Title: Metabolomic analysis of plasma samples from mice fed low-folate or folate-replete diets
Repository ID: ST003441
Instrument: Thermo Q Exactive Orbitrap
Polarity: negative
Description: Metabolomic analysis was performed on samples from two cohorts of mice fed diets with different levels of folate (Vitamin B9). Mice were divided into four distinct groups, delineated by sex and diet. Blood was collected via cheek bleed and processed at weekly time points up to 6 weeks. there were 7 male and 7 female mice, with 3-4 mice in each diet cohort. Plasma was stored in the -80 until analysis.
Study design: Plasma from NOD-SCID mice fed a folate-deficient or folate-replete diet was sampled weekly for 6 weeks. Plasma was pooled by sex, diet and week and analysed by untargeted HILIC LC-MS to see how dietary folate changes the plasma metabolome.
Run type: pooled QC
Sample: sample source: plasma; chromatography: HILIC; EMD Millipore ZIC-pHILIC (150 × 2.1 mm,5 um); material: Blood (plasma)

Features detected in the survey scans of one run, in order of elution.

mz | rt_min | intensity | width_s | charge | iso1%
121.041 | 12.37 | 1.6e4 | 59 | - | -
254.905 | 12.37 | 1.5e4 | 6 | - | -
211.146 | 12.37 | 1.5e4 | 7 | - | -
224.907 | 12.39 | 9.5e4 | 15 | - | -
194.869 | 12.39 | 8.7e4 | 244 | - | -
276.848 | 12.39 | 8.3e4 | 11 | - | -
286.004 | 12.39 | 6.1e4 | 14 | - | -
380.823 | 12.39 | 5.4e4 | 8 | - | -
120.938 | 12.39 | 4.5e4 | 11 | - | -
174.909 | 12.39 | 4.0e4 | 13 | - | -
288.988 | 12.39 | 3.3e4 | 5 | - | -
390.860 | 12.39 | 3.0e4 | 7 | - | -
398.862 | 12.39 | 2.4e4 | 15 | - | -
300.867 | 12.39 | 2.3e4 | 7 | - | -
82.961 | 12.39 | 2.1e4 | 102 | - | -
187.867 | 12.39 | 1.7e4 | 23 | - | -
120.973 | 12.39 | 1.7e4 | 13 | - | -
141.067 | 12.39 | 1.7e4 | 48 | - | -
236.912 | 12.41 | 1.2e5 | 19 | - | -
402.805 | 12.41 | 4.2e4 | 11 | - | -
456.848 | 12.41 | 3.5e4 | 15 | - | -
214.930 | 12.41 | 3.5e4 | 15 | - | -
164.117 | 12.41 | 1.6e4 | 35 | - | -
240.881 | 12.41 | 1.6e4 | 14 | - | -
334.865 | 12.43 | 6.8e4 | 15 | - | -
449.953 | 12.43 | 6.3e4 | 7 | - | -
528.926 | 12.43 | 4.4e4 | 6 | - | -
374.857 | 12.43 | 3.9e4 | 15 | - | -
330.031 | 12.43 | 2.9e4 | 13 | - | -
298.887 | 12.43 | 2.6e4 | 7 | - | -
307.986 | 12.43 | 2.5e4 | 17 | - | -
144.046 | 12.43 | 2.4e4 | 68 | - | -
138.988 | 12.43 | 1.9e4 | 82 | - | -
388.893 | 12.43 | 1.9e4 | 18 | - | -
151.077 | 12.43 | 1.7e4 | 327 | - | -
147.030 | 12.44 | 1.1e5 | 25 | - | -
414.877 | 12.44 | 5.2e4 | 10 | - | -
502.930 | 12.44 | 4.1e4 | 5 | - | -
330.864 | 12.44 | 2.9e4 | 26 | - | -
274.868 | 12.44 | 2.8e4 | 15 | - | -
